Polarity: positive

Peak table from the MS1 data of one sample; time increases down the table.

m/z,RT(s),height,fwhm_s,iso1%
146.943,33,8.1e0,4,-
186.955,34,1.9e1,5,-
115.968,35,6.1e0,3,-
130.967,36,4.0e1,24,-
130.011,36,7.1e0,8,-
102.090,37,1.1e1,9,-
145.932,37,2.6e1,3,-
186.958,39,2.4e1,5,-
139.965,39,8.8e0,3,-
135.945,40,1.0e1,3,-
118.941,40,9.1e0,3,-
146.167,41,4.7e1,4,-
529.876,42,3.0e1,4,-
497.909,42,4.6e1,2,-
110.264,42,3.0e1,3,-
411.921,43,5.5e1,2,-
441.872,43,5.2e1,3,-
525.902,43,5.0e1,4,-
528.879,43,4.3e1,3,-
611.885,43,4.1e1,4,-
674.822,43,3.9e1,4,-
584.895,43,3.7e1,3,-
702.783,43,3.5e1,3,-
133.000,43,3.2e1,4,-
116.987,43,3.1e1,4,-
445.828,43,2.9e1,4,-
149.954,43,2.7e1,3,-
241.999,43,2.6e1,3,-
152.036,43,2.3e1,3,-
703.800,43,2.2e1,3,-
899.797,43,2.1e1,4,-
956.804,43,1.5e1,3,-
105.964,43,1.1e1,4,-
983.809,43,1.0e1,2,-
492.826,43,7.1e0,3,-
100.026,43,5.4e1,5,-
105.004,43,3.4e1,5,-
368.877,43,2.8e1,3,-
185.963,43,2.6e1,4,-
675.816,43,1.6e1,4,-
147.048,43,9.1e0,4,-
1366.354,47,5.2e1,3,-
1458.282,47,5.0e1,2,-
120.068,51,3.2e1,5,-
322.966,52,1.9e1,3,-
177.062,52,3.7e1,5,-
118.085,53,4.9e1,4,-
197.008,53,5.4e1,2,-
159.054,53,4.8e1,3,-
513.116,54,2.3e1,3,-
1125.317,56,3.7e1,5,-
255.108,56,2.5e1,3,-
115.039,56,3.8e1,4,-
1055.305,56,2.8e1,2,-
149.061,56,1.5e1,3,-
1080.257,57,4.6e1,4,-
259.083,57,4.4e1,3,-
204.088,57,3.4e1,5,-
432.174,57,3.1e1,3,-
1225.346,57,3.0e1,2,-
189.039,57,2.6e1,6,-
327.113,57,1.8e1,2,-
491.181,57,4.9e1,4,-
152.059,57,2.9e1,4,-
462.180,57,2.7e1,3,-
101.028,57,2.1e1,3,-
837.121,58,5.2e1,4,-
112.048,58,2.7e1,4,-
134.044,58,4.3e1,6,-
805.172,58,3.4e1,2,-
354.101,58,2.6e1,5,-
776.102,59,4.1e1,3,-
1239.215,59,2.0e1,3,-
184.072,59,1.4e1,5,-
265.016,59,4.1e1,7,-
531.062,59,3.2e1,5,-
499.108,59,2.5e1,6,-
838.115,59,1.9e1,3,-
247.047,60,5.3e1,7,-
495.022,60,3.8e1,4,-
860.102,60,1.8e1,5,-
123.052,60,1.4e1,5,-
138.054,61,1.9e1,14,-
614.048,61,1.1e1,2,-
332.971,61,7.1e0,5,-
219.022,62,1.2e1,6,-
369.910,62,9.8e0,6,-
497.014,62,1.0e1,2,-
265.012,63,2.9e1,5,-
185.009,64,4.1e1,4,-
205.953,64,2.6e1,10,-
465.981,64,7.1e0,5,-
157.010,65,2.8e1,12,-
335.971,65,1.0e1,3,-
499.116,66,1.4e1,3,-
101.024,66,1.0e1,10,-
543.130,66,2.5e1,3,-
291.020,66,1.3e1,4,-
258.110,66,8.1e0,7,-
102.055,66,7.1e0,7,-
139.038,67,3.2e1,6,-
229.970,67,1.8e1,4,-
305.998,67,1.2e1,4,-
363.984,67,8.0e0,5,-
334.974,68,2.3e1,6,-
361.986,68,2.8e1,4,-
111.044,68,1.7e1,5,-
264.018,68,1.5e1,5,-
134.045,68,1.2e1,5,-
123.056,69,1.1e1,5,-
113.966,70,2.5e1,10,-
406.991,70,7.1e0,4,-
337.077,71,8.8e0,4,-
275.991,71,3.9e1,7,-
157.007,71,1.9e1,6,-
130.968,71,1.8e1,9,-
185.954,71,8.1e0,8,-
277.113,72,1.5e1,5,-
358.948,72,7.8e0,3,-
145.965,73,7.4e0,5,-
189.042,73,2.1e1,5,-
259.971,73,1.3e1,6,-
487.042,73,7.1e0,4,-
428.015,73,7.1e0,2,-
382.092,74,2.6e1,3,-
334.961,75,7.1e0,5,-
277.102,75,4.5e1,4,-
152.059,76,4.6e1,3,-
382.084,77,2.3e1,5,-
169.988,77,1.1e1,4,-
148.065,78,2.1e1,4,-
127.036,78,2.0e1,3,-
101.025,78,1.4e1,5,-
544.046,78,8.1e0,3,-
308.092,78,5.3e1,2,-
136.061,78,5.2e1,3,-
275.999,78,2.1e1,4,-
101.021,78,1.5e1,6,-
261.050,79,1.7e1,5,-
143.035,79,1.4e1,6,-
133.053,79,1.4e1,3,-
115.037,79,2.0e1,6,-
175.122,79,7.1e0,4,-
124.040,80,2.3e1,4,-
143.957,80,1.3e1,6,-
166.995,80,8.4e0,4,-
130.970,81,1.7e1,4,-
141.016,82,2.5e1,3,-
244.988,82,2.2e1,4,-
440.030,82,7.1e0,6,-
466.977,83,8.1e0,4,-
158.964,84,3.1e1,14,-
141.960,84,4.7e1,17,-
263.011,84,2.7e1,3,-
113.961,84,2.3e1,6,-
408.014,85,7.1e0,4,-
245.001,86,1.8e1,4,-
191.019,86,1.5e1,3,-
433.966,86,1.2e1,5,-
101.019,87,6.6e0,5,-
115.038,88,1.3e1,7,-
338.085,89,4.9e1,3,-
322.591,89,1.8e1,4,-
134.050,89,7.1e0,3,-
673.172,90,5.3e1,3,-
545.140,90,1.5e1,3,-
148.058,90,2.6e1,9,-
441.976,90,2.3e1,3,-
435.976,90,1.5e1,4,-
364.032,90,1.2e1,2,-
423.016,90,9.9e0,5,-
215.017,91,4.9e1,3,-
147.027,91,4.5e1,4,-
394.990,91,4.3e1,4,-
230.990,91,4.2e1,4,-
406.138,91,3.2e1,3,-
263.957,91,2.7e1,4,23
381.087,91,2.1e1,3,-
410.011,91,8.1e0,4,-
348.068,92,4.3e1,5,-
189.042,92,1.2e1,9,-
322.589,92,2.0e1,3,-
202.956,92,9.7e0,3,-
143.955,93,1.1e1,3,-
186.956,93,1.6e1,7,-
147.072,93,9.1e0,4,-
203.049,93,7.1e0,7,-
246.147,94,1.1e1,3,-
102.091,94,7.1e0,4,-
101.042,94,6.1e0,3,-
130.968,95,3.1e1,5,-
130.048,96,3.6e1,6,-
113.965,96,3.4e1,14,-
128.953,96,3.4e1,9,-
117.944,96,7.5e0,3,-
141.013,96,6.9e0,4,-
170.083,97,2.1e1,5,-
261.056,97,9.1e0,3,-
182.971,97,6.5e0,4,-
120.063,97,1.0e1,5,-
